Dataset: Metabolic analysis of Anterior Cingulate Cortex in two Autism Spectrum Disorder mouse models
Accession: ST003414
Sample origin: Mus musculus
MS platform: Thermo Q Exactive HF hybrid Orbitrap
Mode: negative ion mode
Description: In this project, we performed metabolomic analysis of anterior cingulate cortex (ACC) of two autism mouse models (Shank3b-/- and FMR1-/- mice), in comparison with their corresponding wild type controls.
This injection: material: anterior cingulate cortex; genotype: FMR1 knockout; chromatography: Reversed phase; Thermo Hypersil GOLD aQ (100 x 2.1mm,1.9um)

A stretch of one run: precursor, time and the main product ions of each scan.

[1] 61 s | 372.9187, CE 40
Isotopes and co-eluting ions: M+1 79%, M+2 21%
59.0140=100.0 113.0471=14.5 115.9695=17.7 174.9350=17.0 212.0482=15.2 234.9733=20.0 236.9740=18.6 302.2922=23.9

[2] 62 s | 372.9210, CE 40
56.9296=14.1 59.0140=100.0 85.0267=15.3 101.1367=15.0 193.9639=13.8 236.9706=15.9 302.2935=22.1

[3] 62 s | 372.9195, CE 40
59.0140=100.0 94.9328=17.7 211.0575=14.8 236.9737=23.6 237.8555=14.5 269.3300=15.4 335.6517=16.6 347.2621=15.3 360.8645=15.6

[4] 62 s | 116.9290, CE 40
99.9261=33.6 100.9264=1.6 116.9288=100.0

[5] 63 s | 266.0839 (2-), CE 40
51.7974=57.1 51.9284=53.4 76.5481=56.4 128.0359=100.0 317.5901=66.1

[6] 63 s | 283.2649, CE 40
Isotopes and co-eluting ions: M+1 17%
283.1867=1.1 283.2650=100.0

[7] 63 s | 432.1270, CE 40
50.9652=54.0 73.0739=57.7 121.9739=57.6 128.0361=100.0

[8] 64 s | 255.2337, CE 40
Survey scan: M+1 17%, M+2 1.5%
255.1552=0.9 255.2337=100.0 255.2980=0.7

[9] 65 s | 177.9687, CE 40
59.0140=100.0 91.9318=4.3

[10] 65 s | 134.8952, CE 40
92.9290=7.0 93.0347=3.1 99.9265=3.8 134.8950=100.0

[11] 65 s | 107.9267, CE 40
90.9238=100.0 91.9215=18.2 102.0299=4.2 107.9265=32.6

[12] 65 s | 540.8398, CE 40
80.7388=88.2 108.8926=80.7 109.4568=91.2 149.6478=87.8 334.4290=97.1 408.6510=100.0

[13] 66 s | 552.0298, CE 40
72.9411=11.4 91.9318=14.3 200.9847=14.2 202.9644=75.2 217.9532=12.0 297.9997=39.9 302.2841=18.6 341.9906=15.7 360.0021=100.0 439.8190=13.6

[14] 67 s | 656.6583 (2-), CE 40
97.9913=25.3 178.6483=25.8 302.2900=46.9 656.6572=100.0 705.5882=24.6 1234.3495=54.0

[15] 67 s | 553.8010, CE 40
60.9590=69.7 100.8603=72.4 237.8600=89.1 302.2682=86.4 302.3011=100.0

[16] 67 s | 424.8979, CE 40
52.0581=59.5 87.0089=100.0 111.0094=87.5 176.9680=70.3 213.1576=66.5

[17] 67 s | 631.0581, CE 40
59.0012=31.3 156.0333=39.2 302.2825=100.0 318.3743=39.6 351.2367=40.7 418.4845=35.5 517.3904=38.4 595.0347=83.4

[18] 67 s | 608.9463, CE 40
57.0030=81.2 67.0730=98.5 418.3687=97.2 604.3234=100.0

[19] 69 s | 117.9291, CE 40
58.8469=2.9 85.7902=2.8 100.9262=36.2 102.2059=3.5 103.3481=3.0 117.9291=100.0

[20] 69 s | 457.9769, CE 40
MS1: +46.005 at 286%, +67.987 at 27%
78.9592=100.0 85.9121=55.5 113.1092=56.6 270.2946=59.9

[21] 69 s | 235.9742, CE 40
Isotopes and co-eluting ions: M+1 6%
59.0140=100.0 191.9846=7.4 235.9737=4.8

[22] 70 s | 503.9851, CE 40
78.9594=100.0 89.0098=42.4 96.9700=48.5 149.1246=53.0 302.3040=59.9 387.8739=69.2 399.3697=43.2 414.2610=60.1 414.3194=48.5

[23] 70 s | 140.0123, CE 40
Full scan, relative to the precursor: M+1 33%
78.9593=100.0

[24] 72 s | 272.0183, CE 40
78.9593=100.0 79.9577=9.7 124.0078=69.4 125.0121=26.5 126.0035=5.7 136.9176=4.7 196.0229=12.1

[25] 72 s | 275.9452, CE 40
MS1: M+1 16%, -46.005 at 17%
78.9593=100.0 79.9574=4.1 96.9700=34.0 124.0078=36.8 128.0363=5.5 129.0381=4.2 140.0120=52.1 160.0307=4.8

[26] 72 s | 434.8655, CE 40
78.9593=43.9 79.9574=7.9 92.9283=7.8 96.9701=7.9 124.0078=100.0 125.0105=8.5 126.0039=9.0 168.0286=10.5 173.9660=7.7 302.2926=9.4

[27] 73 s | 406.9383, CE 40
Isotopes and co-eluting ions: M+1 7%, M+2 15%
79.9576=6.9 124.0078=100.0 243.9663=7.9 271.0053=12.3

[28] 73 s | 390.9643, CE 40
78.9592=5.6 79.9577=5.6 124.0078=100.0 168.0284=6.8 243.9670=7.4 271.0048=12.9

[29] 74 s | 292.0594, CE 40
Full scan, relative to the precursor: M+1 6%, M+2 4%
79.9576=10.2 124.0077=100.0 145.0623=7.7

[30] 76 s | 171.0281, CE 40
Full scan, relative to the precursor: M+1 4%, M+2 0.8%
89.0246=100.0

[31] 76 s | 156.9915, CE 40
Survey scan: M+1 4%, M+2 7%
59.0140=100.0 89.0247=30.7

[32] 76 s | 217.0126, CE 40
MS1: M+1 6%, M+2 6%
89.0246=100.0

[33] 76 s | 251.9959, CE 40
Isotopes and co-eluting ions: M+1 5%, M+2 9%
79.9576=12.0 89.0246=6.2 124.0077=100.0 154.0126=7.4

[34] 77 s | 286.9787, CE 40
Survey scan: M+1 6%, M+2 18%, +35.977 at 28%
78.9593=4.5 79.9576=12.0 88.0408=6.4 118.0515=4.9 124.0078=100.0

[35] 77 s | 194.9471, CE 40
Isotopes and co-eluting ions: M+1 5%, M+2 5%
78.9592=38.1 96.9699=100.0 127.0515=5.6

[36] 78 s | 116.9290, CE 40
99.9261=33.6 116.9289=100.0

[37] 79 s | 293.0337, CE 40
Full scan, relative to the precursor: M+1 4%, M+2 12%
79.9576=9.8 88.0407=15.5 124.0077=100.0 130.0626=5.1

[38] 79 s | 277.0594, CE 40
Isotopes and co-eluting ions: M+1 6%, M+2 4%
79.9576=9.6 88.0407=5.9 124.0078=100.0

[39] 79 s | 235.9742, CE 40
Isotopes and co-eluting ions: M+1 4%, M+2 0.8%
59.0140=100.0 124.0077=10.2 191.9845=7.4 235.9742=4.7

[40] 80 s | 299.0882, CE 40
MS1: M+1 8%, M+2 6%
88.0406=100.0 130.0626=37.2

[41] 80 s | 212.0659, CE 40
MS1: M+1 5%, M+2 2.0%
88.0406=100.0 130.0626=23.9

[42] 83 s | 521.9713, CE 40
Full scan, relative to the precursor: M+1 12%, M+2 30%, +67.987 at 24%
88.0407=100.0 130.0619=71.3 187.2284=16.6 228.0403=40.2 302.2894=50.7

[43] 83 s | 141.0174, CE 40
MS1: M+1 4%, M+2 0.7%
59.0140=100.0

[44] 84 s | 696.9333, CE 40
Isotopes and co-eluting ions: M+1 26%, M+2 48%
59.0140=75.0 117.1531=7.3 141.0173=100.0 223.0189=17.2 238.9946=8.6 271.2112=8.3 302.3102=8.9 305.0235=16.2 320.9980=8.0 326.7824=7.1

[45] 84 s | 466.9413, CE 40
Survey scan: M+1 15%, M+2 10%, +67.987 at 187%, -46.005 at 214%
50.9428=38.2 53.8091=33.6 59.0140=100.0 78.1253=33.1 132.4073=35.8 144.3455=35.2 182.7005=33.3 187.2785=37.5 225.4558=38.6

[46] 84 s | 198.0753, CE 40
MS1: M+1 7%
88.0407=4.4 116.0721=100.0

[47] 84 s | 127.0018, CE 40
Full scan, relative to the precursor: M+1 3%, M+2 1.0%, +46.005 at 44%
51.2234=4.6 51.4837=4.2 59.0140=100.0 63.2651=4.1 95.1231=4.3 109.6901=5.6 114.6552=4.7 118.7809=4.9

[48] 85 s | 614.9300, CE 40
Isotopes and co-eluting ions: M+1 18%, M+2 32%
59.0140=99.8 141.0173=100.0 156.9910=6.5 223.0209=13.0 238.9944=5.5 302.3007=10.9 310.9168=4.2 320.9986=8.7 325.0957=4.1

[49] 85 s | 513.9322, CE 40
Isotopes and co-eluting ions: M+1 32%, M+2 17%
59.0140=100.0 141.0176=29.4 191.9854=5.2 235.9737=66.8 302.2710=4.9 302.3069=6.8 317.9788=9.7

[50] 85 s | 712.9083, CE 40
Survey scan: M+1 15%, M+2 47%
59.0140=97.8 60.0904=6.7 85.0856=7.0 141.0172=100.0 144.9937=7.2 223.0199=16.0 238.9942=11.9 302.2718=15.1 302.3080=18.2 606.5718=9.1

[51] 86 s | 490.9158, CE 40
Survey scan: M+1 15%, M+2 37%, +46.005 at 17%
59.0139=100.0 115.9806=12.4 141.0174=38.1 156.9915=42.3 316.0906=11.7 332.9490=12.2

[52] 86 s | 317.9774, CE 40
59.0140=100.0 141.0176=7.2 191.9848=8.3 235.9738=60.0

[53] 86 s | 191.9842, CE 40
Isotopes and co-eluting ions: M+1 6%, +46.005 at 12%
59.0140=100.0 107.9264=5.5

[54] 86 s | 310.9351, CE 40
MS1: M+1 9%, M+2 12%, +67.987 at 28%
59.0141=100.0 78.9595=17.9 101.1390=15.6 156.9912=25.8 225.2475=14.4 302.2770=47.4

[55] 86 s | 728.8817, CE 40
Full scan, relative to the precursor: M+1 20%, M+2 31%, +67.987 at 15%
59.0140=100.0 141.0171=61.1 148.0286=14.2 156.9910=38.7 159.7975=14.9 238.9949=18.3 302.3091=27.6

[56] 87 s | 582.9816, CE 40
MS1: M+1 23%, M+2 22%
59.0140=65.0 74.9980=27.0 90.1263=27.5 108.9378=31.6 125.9744=29.1 141.0174=100.0 460.9669=34.5 482.9933=37.1

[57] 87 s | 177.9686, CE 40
59.0140=100.0 80.9654=5.2 91.9317=4.5 96.9699=10.5

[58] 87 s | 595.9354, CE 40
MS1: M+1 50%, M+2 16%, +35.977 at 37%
59.0141=63.3 141.0169=34.9 235.9732=30.4 302.2841=100.0 354.7632=31.3 386.1494=27.3 401.1572=30.8 504.2558=31.9 539.6689=29.4

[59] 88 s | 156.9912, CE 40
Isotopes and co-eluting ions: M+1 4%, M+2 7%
59.0140=100.0

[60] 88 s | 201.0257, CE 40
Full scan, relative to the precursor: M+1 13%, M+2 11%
59.0140=100.0 78.9591=11.5 89.0247=4.1 201.0254=13.1

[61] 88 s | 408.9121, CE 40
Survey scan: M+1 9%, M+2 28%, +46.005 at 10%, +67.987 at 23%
59.0140=100.0 76.9231=18.1 111.9636=16.8 120.9619=20.2 156.9910=46.4 212.9118=20.8 338.0796=17.3

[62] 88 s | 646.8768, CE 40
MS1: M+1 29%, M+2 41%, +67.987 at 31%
59.0139=88.1 97.0981=31.6 156.9921=52.6 193.1453=33.3 302.2951=100.0 461.5078=34.7 524.8889=36.2 561.4529=32.8

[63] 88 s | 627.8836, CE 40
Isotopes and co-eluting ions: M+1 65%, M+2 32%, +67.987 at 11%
59.0140=90.3 68.0371=55.9 232.8395=64.1 235.9756=100.0

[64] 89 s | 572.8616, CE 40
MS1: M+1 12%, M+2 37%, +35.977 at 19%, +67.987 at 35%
55.0638=13.3 59.0142=100.0 141.0173=54.6 156.9904=22.0 240.7436=12.1 278.9302=34.6 302.3065=34.7 332.3771=16.7

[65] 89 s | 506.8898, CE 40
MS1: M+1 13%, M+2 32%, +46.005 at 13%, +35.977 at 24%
59.0140=57.2 139.1361=42.7 156.9918=49.6 302.2739=100.0 435.7581=48.0

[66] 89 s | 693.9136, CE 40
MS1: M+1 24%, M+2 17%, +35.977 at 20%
59.0140=36.2 79.9916=27.7 235.9736=40.5 296.7097=41.7 302.2840=100.0 302.3209=26.8 363.8056=26.7 572.6726=26.3

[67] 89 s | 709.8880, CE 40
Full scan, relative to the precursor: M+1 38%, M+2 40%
59.0138=100.0 163.2142=41.9 178.8591=38.8 492.7743=44.1

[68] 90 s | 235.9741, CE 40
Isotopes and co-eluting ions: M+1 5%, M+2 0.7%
59.0140=100.0 191.9844=7.9 235.9742=5.2

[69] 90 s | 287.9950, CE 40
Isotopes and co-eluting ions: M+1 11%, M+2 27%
59.0140=100.0 71.2858=11.5 80.9691=11.7 156.7822=11.2

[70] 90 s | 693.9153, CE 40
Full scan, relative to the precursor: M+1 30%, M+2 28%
50.1474=62.7 59.0141=100.0 77.2149=55.7 78.6911=55.2 128.4389=71.8 152.2121=62.1 620.0496=73.5

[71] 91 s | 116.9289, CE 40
99.9261=35.9 100.9263=3.7 116.9289=100.0

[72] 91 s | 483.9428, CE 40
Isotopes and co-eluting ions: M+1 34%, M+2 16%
59.0141=100.0 69.0152=63.9 127.0012=61.6 177.9694=70.8 273.3351=61.8 382.1330=63.4 390.1235=55.6

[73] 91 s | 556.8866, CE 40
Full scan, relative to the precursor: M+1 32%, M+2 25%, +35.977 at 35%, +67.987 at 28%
59.0140=100.0 92.0148=26.1 98.0230=29.3 141.0173=53.9 302.2717=50.6 302.3053=54.1 319.2399=30.1 410.9977=28.7

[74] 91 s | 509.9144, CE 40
59.0139=100.0 101.1317=84.6 135.9288=92.9 166.9357=88.9 293.8938=87.9 315.2093=93.9 493.8661=84.2

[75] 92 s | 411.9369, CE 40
59.0140=100.0 172.1074=16.4 235.9739=41.0 302.2734=36.2 302.3136=39.4

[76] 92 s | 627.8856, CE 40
59.0140=100.0 120.0434=73.0 235.9733=89.8 280.2439=73.2 316.9566=64.7 568.0784=80.1

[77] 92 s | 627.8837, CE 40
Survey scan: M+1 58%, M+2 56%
71.4446=71.0 80.9655=100.0 125.1950=70.3 170.9182=67.2 202.0184=67.3 405.5137=64.0

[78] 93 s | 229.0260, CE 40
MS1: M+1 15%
101.1402=9.3 145.0986=20.9 146.8748=8.3 151.0061=8.3 213.0633=9.4 229.0254=100.0

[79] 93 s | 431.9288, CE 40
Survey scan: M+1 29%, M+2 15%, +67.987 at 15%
59.0140=100.0 156.9914=7.6 191.9847=6.8 235.9744=70.8 302.2934=13.3 379.8329=6.2

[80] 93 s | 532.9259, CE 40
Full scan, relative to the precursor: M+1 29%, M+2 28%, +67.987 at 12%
55.6040=28.7 59.0141=100.0 66.5078=31.7 77.1747=31.1 101.1362=35.3 106.7301=30.7 112.7348=30.3 126.3327=28.9 138.8080=31.1 302.2828=59.4

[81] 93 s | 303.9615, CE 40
59.0140=82.1 73.0689=40.6 84.0971=35.8 177.9683=100.0

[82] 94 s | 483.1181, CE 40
59.0141=100.0 145.0150=82.9 219.0153=58.1 221.0017=52.0

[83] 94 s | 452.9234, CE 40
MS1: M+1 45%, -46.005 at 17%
51.7213=46.4 59.0141=100.0 73.0715=61.1 75.3881=53.6 99.8566=51.9 157.7202=52.3

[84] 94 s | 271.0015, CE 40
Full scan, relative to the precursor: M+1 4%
106.0416=25.4 108.0572=32.2 131.0832=33.1 167.9303=31.8 173.1049=29.5 211.9211=26.5 224.9959=35.3 227.0120=35.4 229.9309=32.5 271.0015=100.0

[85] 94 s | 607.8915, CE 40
59.0141=95.1 101.1366=48.2 129.8983=48.7 168.0306=43.8 178.1566=49.7 209.1360=44.9 235.9737=65.6 302.2880=100.0

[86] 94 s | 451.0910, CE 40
59.0139=55.1 112.9884=29.5 129.9058=17.3 142.9842=17.6 145.0144=33.4 156.9913=25.5 322.8703=19.1 451.0919=100.0

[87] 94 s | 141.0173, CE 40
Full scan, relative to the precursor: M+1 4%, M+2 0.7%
59.0140=100.0

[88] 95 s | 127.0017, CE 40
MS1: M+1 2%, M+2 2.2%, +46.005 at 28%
59.0140=100.0 73.0733=20.8

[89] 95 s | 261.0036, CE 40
57.2575=10.6 59.3243=9.3 70.4932=10.4 74.1129=10.3 90.4376=10.2 101.7602=10.9 111.0201=100.0 246.6283=11.9

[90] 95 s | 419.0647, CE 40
59.0140=78.6 65.0512=21.8 112.9882=34.1 141.0177=40.4 145.0149=49.3 394.8827=25.1 414.2365=20.7 419.0648=100.0

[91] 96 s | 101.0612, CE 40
99.9260=100.0 100.9267=28.9 100.9344=27.5 101.0610=99.4

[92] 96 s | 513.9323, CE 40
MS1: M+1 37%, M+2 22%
59.0140=100.0 102.0414=14.7 137.8494=14.3 141.0178=32.5 149.1294=16.9 235.9742=61.6 283.0839=15.9 302.2869=38.4 334.9425=15.2 440.9498=19.0

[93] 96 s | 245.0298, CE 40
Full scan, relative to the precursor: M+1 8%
58.6346=6.7 65.8408=6.4 68.7607=6.6 111.0204=100.0 128.0363=9.0 140.2200=9.1 145.0983=8.6 151.3089=7.0

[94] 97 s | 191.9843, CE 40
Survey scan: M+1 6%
59.0140=100.0 107.9268=7.0

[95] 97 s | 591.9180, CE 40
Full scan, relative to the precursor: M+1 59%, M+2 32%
63.8384=83.9 67.9842=78.2 71.4076=80.8 93.6870=88.4 119.4543=100.0 129.4876=93.9 145.5416=100.0 151.2590=83.9

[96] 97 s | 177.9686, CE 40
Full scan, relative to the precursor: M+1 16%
59.0140=100.0 90.9239=4.5

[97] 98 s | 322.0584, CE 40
57.0231=33.3 59.0140=51.6 147.0775=33.6 157.9845=35.3 168.8094=37.6 262.0381=100.0

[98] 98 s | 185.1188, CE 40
96.9601=21.6 185.1177=100.0

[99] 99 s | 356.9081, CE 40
59.0140=100.0 59.9430=58.8 75.9506=53.6 92.0582=53.4 135.9578=70.5 269.1492=55.9 302.3031=82.1

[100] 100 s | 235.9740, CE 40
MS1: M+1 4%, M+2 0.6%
59.0140=100.0 191.9845=7.8 235.9739=4.8
